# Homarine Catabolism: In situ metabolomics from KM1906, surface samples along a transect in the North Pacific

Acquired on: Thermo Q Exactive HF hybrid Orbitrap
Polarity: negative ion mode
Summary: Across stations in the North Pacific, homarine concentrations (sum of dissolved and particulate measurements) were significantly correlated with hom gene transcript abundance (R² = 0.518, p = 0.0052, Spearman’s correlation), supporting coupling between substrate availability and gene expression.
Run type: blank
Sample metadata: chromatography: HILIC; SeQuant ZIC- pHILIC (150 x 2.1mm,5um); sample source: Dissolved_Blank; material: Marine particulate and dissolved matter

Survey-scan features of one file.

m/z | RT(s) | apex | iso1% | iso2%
174.961 | 920 | 4.4e4 | - | -
61.115 | 921 | 1.5e5 | - | -
280.903 | 921 | 1.0e5 | - | -
240.871 | 921 | 9.8e4 | - | -
157.086 | 921 | 4.8e4 | - | -
380.863 | 922 | 1.0e5 | - | -
376.891 | 922 | 7.0e4 | - | -
163.062 | 924 | 3.1e5 | - | -
148.051 | 924 | 3.1e5 | - | -
105.045 | 924 | 2.9e5 | - | -
121.051 | 924 | 2.8e5 | - | -
120.056 | 924 | 2.7e5 | - | -
92.024 | 924 | 2.6e5 | - | -
131.035 | 924 | 2.3e5 | - | -
134.035 | 924 | 2.2e5 | - | -
171.067 | 924 | 2.1e5 | - | -
159.067 | 924 | 1.9e5 | - | -
123.055 | 924 | 1.8e5 | - | -
133.051 | 924 | 1.7e5 | - | -
175.062 | 924 | 1.7e5 | - | -
138.066 | 924 | 1.5e5 | - | -
93.008 | 924 | 9.9e4 | - | -
420.855 | 924 | 9.1e4 | - | -
162.067 | 924 | 8.9e4 | - | -
134.071 | 924 | 6.5e4 | - | -
283.629 | 925 | 6.9e4 | - | -
183.102 | 925 | 6.9e4 | - | -
158.016 | 925 | 6.0e4 | - | -
192.911 | 925 | 1.4e5 | - | -
77.968 | 925 | 7.4e4 | - | -
165.018 | 925 | 6.7e4 | - | -
95.975 | 925 | 6.1e4 | - | -
292.892 | 926 | 7.8e4 | - | -
235.121 | 926 | 6.3e4 | - | -
136.051 | 927 | 3.1e5 | - | -
122.035 | 927 | 2.6e5 | - | -
108.019 | 927 | 1.2e5 | - | -
227.063 | 927 | 1.0e5 | - | -
65.997 | 927 | 8.7e4 | - | -
111.055 | 927 | 8.6e4 | - | -
114.019 | 927 | 7.6e4 | - | -
71.013 | 927 | 7.2e4 | - | -
140.046 | 927 | 4.6e4 | - | -
206.163 | 928 | 5.8e4 | - | -
99.044 | 930 | 5.1e4 | - | -
68.013 | 931 | 2.7e5 | - | -
111.019 | 931 | 8.3e4 | - | -
146.096 | 931 | 8.2e4 | - | -
262.908 | 931 | 7.6e4 | - | -
212.017 | 932 | 1.4e5 | - | -
115.003 | 932 | 4.1e4 | - | -
299.913 | 933 | 6.8e4 | - | -
274.881 | 934 | 6.5e4 | - | -
313.931 | 934 | 4.8e4 | - | -
338.895 | 936 | 5.1e4 | - | -
90.009 | 937 | 1.2e5 | - | -
162.066 | 937 | 7.7e4 | - | -
283.629 | 937 | 6.5e4 | - | -
121.040 | 937 | 4.8e4 | - | -
101.023 | 938 | 8.6e4 | - | -
165.019 | 938 | 4.8e4 | - | -
61.036 | 939 | 7.3e4 | - | -
256.236 | 939 | 6.2e4 | - | -
150.937 | 939 | 5.0e4 | - | -
99.925 | 940 | 9.1e4 | - | -
88.987 | 940 | 8.4e4 | - | -
184.967 | 940 | 7.1e4 | - | -
337.898 | 940 | 6.4e4 | - | -
152.034 | 941 | 8.5e4 | - | -
116.079 | 941 | 4.9e4 | - | -
276.932 | 942 | 1.8e5 | - | -
197.957 | 942 | 5.0e4 | - | -
107.024 | 943 | 1.6e5 | - | -
173.082 | 943 | 4.8e4 | - | -
160.051 | 944 | 7.7e4 | - | -
165.040 | 944 | 6.0e4 | - | -
74.991 | 944 | 5.8e4 | - | -
123.940 | 944 | 4.1e4 | - | -
61.115 | 945 | 2.0e5 | - | -
94.992 | 945 | 8.4e4 | - | -
122.035 | 946 | 2.0e5 | - | -
147.067 | 946 | 1.2e5 | - | -
162.066 | 946 | 1.1e5 | - | -
121.040 | 946 | 1.1e5 | - | -
116.024 | 946 | 4.5e4 | - | -
103.998 | 947 | 5.1e4 | - | -
61.969 | 948 | 6.7e4 | - | -
335.902 | 949 | 8.1e4 | - | -
93.017 | 949 | 4.8e4 | - | -
198.954 | 950 | 2.0e5 | - | -
360.889 | 950 | 6.8e4 | - | -
235.121 | 952 | 6.0e4 | - | -
61.115 | 954 | 2.4e5 | - | -
420.855 | 954 | 6.3e4 | - | -
136.051 | 955 | 2.5e5 | - | -
186.078 | 955 | 1.1e5 | - | -
177.078 | 955 | 9.2e4 | - | -
187.062 | 955 | 8.7e4 | - | -
149.046 | 955 | 8.3e4 | - | -
319.900 | 955 | 5.3e4 | - | -
357.884 | 955 | 5.2e4 | - | -
274.881 | 956 | 5.0e4 | - | -
78.966 | 956 | 4.9e4 | - | -
99.044 | 957 | 7.1e4 | - | -
103.998 | 958 | 3.9e4 | - | -
283.629 | 959 | 6.9e4 | - | -
117.928 | 960 | 2.8e5 | - | -
358.881 | 960 | 2.2e5 | - | -
220.936 | 960 | 1.2e5 | - | -
196.903 | 960 | 1.2e5 | - | -
414.876 | 960 | 8.0e4 | - | -
380.863 | 960 | 7.3e4 | - | -
380.905 | 960 | 5.9e4 | - | -
360.888 | 960 | 5.6e4 | - | -
212.130 | 962 | 1.3e5 | - | -
143.070 | 962 | 6.2e4 | - | -
100.039 | 962 | 5.6e4 | - | -
212.236 | 964 | 2.5e5 | - | -
61.115 | 964 | 2.2e5 | - | -
212.019 | 964 | 1.6e5 | - | -
172.062 | 964 | 8.5e4 | - | -
166.061 | 964 | 7.9e4 | - | -
88.003 | 964 | 6.5e4 | - | -
94.029 | 964 | 6.2e4 | - | -
63.961 | 964 | 5.7e4 | - | -
228.050 | 964 | 4.9e4 | - | -
211.916 | 965 | 1.3e5 | - | -
257.925 | 965 | 1.1e5 | - | -
93.018 | 965 | 9.8e4 | - | -
200.986 | 965 | 8.5e4 | - | -
159.011 | 965 | 5.6e4 | - | -
92.049 | 966 | 2.8e5 | - | -
90.009 | 966 | 1.2e5 | - | -
175.062 | 966 | 1.1e5 | - | -
61.009 | 966 | 8.2e4 | - | -
227.062 | 966 | 8.2e4 | - | -
420.855 | 966 | 7.7e4 | - | -
148.051 | 967 | 3.0e5 | - | -
92.024 | 967 | 3.0e5 | - | -
131.035 | 967 | 2.1e5 | - | -
81.045 | 967 | 2.0e5 | - | -
95.024 | 967 | 1.9e5 | - | -
157.051 | 967 | 1.7e5 | - | -
107.043 | 967 | 1.7e5 | - | -
108.019 | 967 | 1.5e5 | - | -
69.008 | 967 | 1.1e5 | - | -
99.019 | 967 | 9.6e4 | - | -
187.062 | 967 | 8.0e4 | - | -
113.035 | 967 | 7.6e4 | - | -
140.046 | 967 | 7.0e4 | - | -
96.056 | 967 | 6.6e4 | - | -
84.019 | 967 | 6.0e4 | - | -
133.040 | 967 | 5.3e4 | - | -
129.030 | 967 | 5.2e4 | - | -
72.992 | 967 | 4.9e4 | - | -
146.097 | 969 | 6.6e4 | - | -
78.958 | 969 | 6.3e4 | - | -
93.000 | 970 | 6.1e4 | - | -
215.083 | 970 | 5.9e4 | - | -
299.913 | 970 | 4.8e4 | - | -
112.998 | 970 | 6.7e4 | - | -
183.102 | 970 | 6.7e4 | - | -
71.013 | 971 | 9.2e4 | - | -
93.020 | 972 | 5.9e4 | - | -
212.240 | 973 | 1.1e5 | - | -
61.003 | 973 | 6.1e4 | - | -
206.163 | 973 | 5.0e4 | - | -
61.036 | 974 | 7.2e4 | - | -
61.115 | 975 | 2.4e5 | - | -
380.863 | 975 | 8.6e4 | - | -
319.899 | 976 | 4.3e4 | - | -
114.019 | 977 | 7.9e4 | - | -
273.883 | 978 | 1.3e5 | - | -
118.941 | 978 | 6.6e4 | - | -
143.070 | 978 | 5.5e4 | - | -
165.019 | 979 | 1.4e5 | - | -
163.062 | 980 | 2.8e5 | - | -
122.035 | 980 | 2.6e5 | - | -
96.008 | 980 | 1.1e5 | - | -
99.019 | 980 | 7.6e4 | - | -
113.035 | 980 | 7.4e4 | - | -
146.097 | 980 | 5.0e4 | - | -
124.028 | 980 | 4.6e4 | - | -
127.050 | 980 | 4.6e4 | - | -
259.921 | 981 | 9.1e4 | - | -
155.946 | 981 | 6.7e4 | - | -
283.629 | 982 | 7.6e4 | - | -
75.008 | 984 | 2.2e5 | - | -
61.027 | 984 | 6.0e4 | - | -
118.926 | 984 | 9.9e4 | - | -
61.036 | 985 | 8.4e4 | - | -
178.061 | 986 | 5.8e4 | - | -
143.071 | 986 | 5.4e4 | - | -
170.027 | 987 | 5.3e4 | - | -
298.914 | 988 | 2.7e5 | - | -
117.018 | 988 | 8.9e4 | - | -
88.003 | 988 | 7.5e4 | - | -
458.840 | 988 | 7.4e4 | - | -
215.082 | 988 | 6.5e4 | - | -
121.051 | 989 | 2.3e5 | - | -
